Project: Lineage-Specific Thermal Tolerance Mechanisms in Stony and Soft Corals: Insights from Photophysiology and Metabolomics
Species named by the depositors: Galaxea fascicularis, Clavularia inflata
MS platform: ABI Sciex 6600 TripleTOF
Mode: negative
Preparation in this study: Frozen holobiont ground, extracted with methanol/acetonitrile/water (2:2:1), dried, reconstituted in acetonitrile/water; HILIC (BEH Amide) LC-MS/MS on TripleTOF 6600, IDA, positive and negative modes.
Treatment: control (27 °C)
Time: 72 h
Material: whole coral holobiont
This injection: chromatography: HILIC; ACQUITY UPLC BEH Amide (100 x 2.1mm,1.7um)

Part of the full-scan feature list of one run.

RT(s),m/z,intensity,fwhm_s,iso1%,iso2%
118,647.405,1.3e6,9,-,-
118,127.974,1.0e6,4,-,-
118,333.073,1.0e6,6,-,-
118,223.036,1.0e6,6,-,-
119,83.014,7.7e6,10,-,-
119,85.029,6.0e6,16,-,-
119,664.428,6.0e6,7,49,-
119,830.563,5.0e6,6,53,-
119,754.584,4.8e6,5,42,-
119,347.186,4.0e6,25,-,-
119,306.120,3.6e6,8,-,-
119,269.981,3.0e6,6,-,-
119,268.086,1.8e6,9,-,-
119,289.181,1.7e6,9,-,-
119,209.118,1.7e6,6,-,-
119,300.086,1.6e6,9,-,-
119,637.472,1.5e6,6,-,-
119,381.265,1.5e6,11,-,-
119,444.289,1.4e6,7,-,-
119,245.067,1.3e6,5,-,-
119,541.286,1.1e6,3,-,-
119,138.971,1.0e6,19,-,-
119,625.418,9.6e5,6,-,-
119,87.045,8.8e5,5,-,-
119,764.525,8.0e5,9,-,-
120,349.202,5.4e6,11,-,-
120,437.375,4.3e6,7,29,-
120,207.051,3.8e6,9,-,-
120,367.213,3.7e6,24,25,-
120,325.202,2.9e6,10,-,-
120,211.098,2.4e6,7,-,-
120,183.048,1.6e6,8,-,-
120,519.357,1.6e6,8,-,-
120,118.965,1.3e6,75,-,-
120,200.068,1.1e6,18,-,-
120,721.405,9.5e5,6,-,-
120,135.031,7.3e6,91,-,-
120,740.569,5.3e6,5,51,-
120,365.197,3.3e6,13,-,-
120,273.073,3.0e6,13,-,-
